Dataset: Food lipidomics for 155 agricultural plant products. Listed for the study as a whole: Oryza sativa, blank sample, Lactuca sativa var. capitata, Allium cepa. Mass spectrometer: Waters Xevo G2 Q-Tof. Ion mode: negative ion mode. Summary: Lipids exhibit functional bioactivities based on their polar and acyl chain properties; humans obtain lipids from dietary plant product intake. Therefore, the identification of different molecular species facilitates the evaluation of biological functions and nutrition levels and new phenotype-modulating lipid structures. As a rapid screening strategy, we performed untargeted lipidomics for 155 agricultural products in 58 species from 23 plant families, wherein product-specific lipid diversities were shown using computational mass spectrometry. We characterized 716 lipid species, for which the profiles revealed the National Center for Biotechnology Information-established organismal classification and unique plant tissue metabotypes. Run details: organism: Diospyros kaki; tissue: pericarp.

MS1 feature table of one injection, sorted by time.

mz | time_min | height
927.630 | 5.06 | 4.8e2
142.883 | 5.06 | 2.5e2
116.933 | 5.06 | 1.7e2
127.053 | 5.06 | 1.1e2
990.655 | 5.08 | 2.4e2
770.574 | 5.08 | 4.5e2
101.933 | 5.08 | 3.6e2
199.805 | 5.08 | 2.3e2
146.879 | 5.08 | 2.3e2
670.447 | 5.08 | 3.4e2
143.038 | 5.08 | 1.4e2
664.396 | 5.08 | 1.4e2
322.719 | 5.09 | 4.4e2
197.808 | 5.09 | 4.2e2
136.052 | 5.09 | 2.1e2
182.842 | 5.09 | 1.7e2
826.573 | 5.09 | 2.3e2
663.394 | 5.10 | 2.9e2
894.671 | 5.10 | 1.4e2
243.901 | 5.10 | 1.2e2
670.461 | 5.10 | 4.1e2
566.411 | 5.10 | 3.6e2
1010.514 | 5.10 | 2.4e2
221.846 | 5.10 | 2.2e2
257.814 | 5.10 | 2.2e2
800.549 | 5.10 | 1.6e2
197.812 | 5.11 | 4.1e2
782.579 | 5.11 | 3.7e2
696.479 | 5.11 | 2.3e2
107.025 | 5.11 | 1.6e2
830.589 | 5.11 | 2.9e2
673.474 | 5.11 | 1.4e2
771.564 | 5.12 | 2.9e2
840.587 | 5.12 | 2.3e2
709.587 | 5.12 | 1.5e2
115.920 | 5.12 | 1.0e2
322.722 | 5.12 | 4.1e2
505.414 | 5.12 | 1.2e2
843.557 | 5.13 | 3.6e2
723.528 | 5.13 | 2.0e2
697.477 | 5.13 | 4.0e2
144.884 | 5.13 | 3.6e2
324.714 | 5.13 | 3.2e2
144.923 | 5.13 | 2.4e2
694.464 | 5.13 | 1.6e2
130.043 | 5.13 | 1.4e2
758.563 | 5.13 | 1.3e2
137.006 | 5.14 | 1.5e2
844.664 | 5.14 | 2.5e2
724.539 | 5.14 | 2.5e2
134.895 | 5.15 | 1.3e2
1019.673 | 5.15 | 2.1e2
645.451 | 5.15 | 1.4e2
221.841 | 5.16 | 4.2e2
834.621 | 5.16 | 2.4e2
600.531 | 5.16 | 1.1e2
723.544 | 5.16 | 4.1e2
758.586 | 5.17 | 4.5e2
816.571 | 5.17 | 1.7e2
146.965 | 5.17 | 3.0e2
842.597 | 5.18 | 3.5e2
830.587 | 5.18 | 1.8e2
972.693 | 5.18 | 3.2e2
611.571 | 5.18 | 2.8e2
142.880 | 5.18 | 2.3e2
115.922 | 5.19 | 1.2e2
688.566 | 5.20 | 5.1e2
320.714 | 5.20 | 3.5e2
691.447 | 5.20 | 2.4e2
973.723 | 5.20 | 2.3e2
200.858 | 5.20 | 2.3e2
840.586 | 5.21 | 1.7e2
137.008 | 5.21 | 1.6e2
560.228 | 5.21 | 1.2e2
715.585 | 5.22 | 3.2e2
543.320 | 5.22 | 2.3e2
134.893 | 5.22 | 1.9e2
299.202 | 5.23 | 4.9e2
199.803 | 5.23 | 3.9e2
672.476 | 5.23 | 1.7e2
939.551 | 5.23 | 1.1e2
101.939 | 5.24 | 3.3e2
560.440 | 5.24 | 2.4e2
121.041 | 5.24 | 1.3e2
792.798 | 5.24 | 1.3e2
485.289 | 5.25 | 2.1e2
988.574 | 5.25 | 1.8e2
1240.074 | 5.26 | 1.3e2
1022.518 | 5.27 | 4.7e2
144.879 | 5.27 | 2.5e2
882.654 | 5.27 | 3.9e2
932.703 | 5.27 | 2.7e2
962.619 | 5.27 | 2.5e2
931.685 | 5.27 | 2.3e2
960.610 | 5.27 | 2.2e2
883.674 | 5.27 | 2.2e2
191.017 | 5.27 | 2.0e2
696.469 | 5.27 | 1.9e2
926.718 | 5.28 | 5.1e2
969.551 | 5.28 | 2.1e2
957.677 | 5.29 | 3.8e2
845.695 | 5.29 | 2.6e2
673.488 | 5.29 | 2.4e2
1021.533 | 5.29 | 2.0e2
930.685 | 5.29 | 1.3e2
669.459 | 5.30 | 4.8e2
1025.531 | 5.30 | 2.6e2
961.607 | 5.30 | 2.3e2
784.588 | 5.32 | 3.5e2
219.845 | 5.32 | 3.3e2
670.456 | 5.32 | 2.6e2
1036.680 | 5.32 | 1.2e2
144.882 | 5.32 | 4.4e2
518.438 | 5.32 | 4.1e2
691.433 | 5.32 | 3.2e2
199.802 | 5.32 | 2.1e2
985.555 | 5.32 | 1.4e2
139.007 | 5.32 | 1.1e2
697.504 | 5.32 | 1.0e2
1046.690 | 5.33 | 2.5e2
973.639 | 5.33 | 1.9e2
677.412 | 5.33 | 2.9e2
601.454 | 5.33 | 2.3e2
882.678 | 5.33 | 2.1e2
324.715 | 5.33 | 1.6e2
1045.710 | 5.33 | 3.9e2
1000.677 | 5.33 | 2.3e2
136.054 | 5.33 | 1.2e2
797.584 | 5.34 | 3.3e2
693.457 | 5.34 | 2.8e2
1047.698 | 5.34 | 2.1e2
197.805 | 5.34 | 5.1e2
219.839 | 5.34 | 4.5e2
144.922 | 5.34 | 4.4e2
1024.533 | 5.34 | 1.1e2
844.596 | 5.35 | 2.4e2
221.846 | 5.35 | 2.3e2
130.042 | 5.35 | 1.1e2
617.388 | 5.35 | 1.4e2
696.463 | 5.36 | 3.0e2
758.471 | 5.36 | 1.1e2
137.008 | 5.37 | 1.5e2
322.713 | 5.37 | 4.4e2
693.446 | 5.37 | 2.4e2
844.610 | 5.38 | 4.3e2
199.803 | 5.38 | 2.8e2
257.821 | 5.38 | 2.0e2
691.444 | 5.38 | 1.8e2
830.584 | 5.38 | 1.3e2
671.457 | 5.39 | 4.3e2
395.391 | 5.39 | 1.3e2
831.599 | 5.40 | 2.1e2
862.642 | 5.40 | 3.1e2
106.040 | 5.40 | 2.2e2
288.762 | 5.40 | 1.0e2
255.821 | 5.40 | 2.0e2
219.844 | 5.41 | 4.4e2
107.025 | 5.41 | 2.2e2
986.680 | 5.41 | 2.2e2
693.459 | 5.41 | 1.8e2
142.880 | 5.41 | 2.4e2
221.841 | 5.42 | 3.8e2
670.450 | 5.42 | 2.7e2
195.811 | 5.42 | 4.9e2
671.464 | 5.42 | 4.0e2
974.718 | 5.42 | 2.0e2
860.640 | 5.42 | 1.6e2
187.943 | 5.42 | 1.0e2
773.600 | 5.42 | 4.5e2
144.880 | 5.42 | 3.0e2
666.586 | 5.42 | 1.2e2
761.451 | 5.42 | 1.1e2
219.849 | 5.43 | 4.8e2
299.204 | 5.43 | 3.6e2
700.607 | 5.43 | 1.8e2
826.574 | 5.43 | 4.0e2
148.052 | 5.43 | 2.5e2
796.396 | 5.43 | 1.2e2
699.590 | 5.44 | 4.4e2
683.593 | 5.44 | 4.1e2
601.490 | 5.44 | 3.5e2
124.051 | 5.44 | 1.8e2
101.935 | 5.44 | 1.8e2
121.039 | 5.45 | 3.3e2
494.476 | 5.45 | 3.0e2
322.718 | 5.45 | 2.3e2
733.451 | 5.45 | 2.0e2
223.836 | 5.45 | 1.3e2
974.726 | 5.46 | 3.1e2
697.475 | 5.46 | 2.9e2
116.927 | 5.46 | 1.0e2
693.452 | 5.47 | 2.0e2
157.928 | 5.47 | 1.7e2
861.650 | 5.47 | 1.5e2
696.472 | 5.48 | 3.6e2
1002.742 | 5.48 | 1.1e2
137.009 | 5.48 | 9.9e1
811.617 | 5.49 | 3.0e2
699.501 | 5.49 | 1.8e2
320.720 | 5.50 | 3.7e2
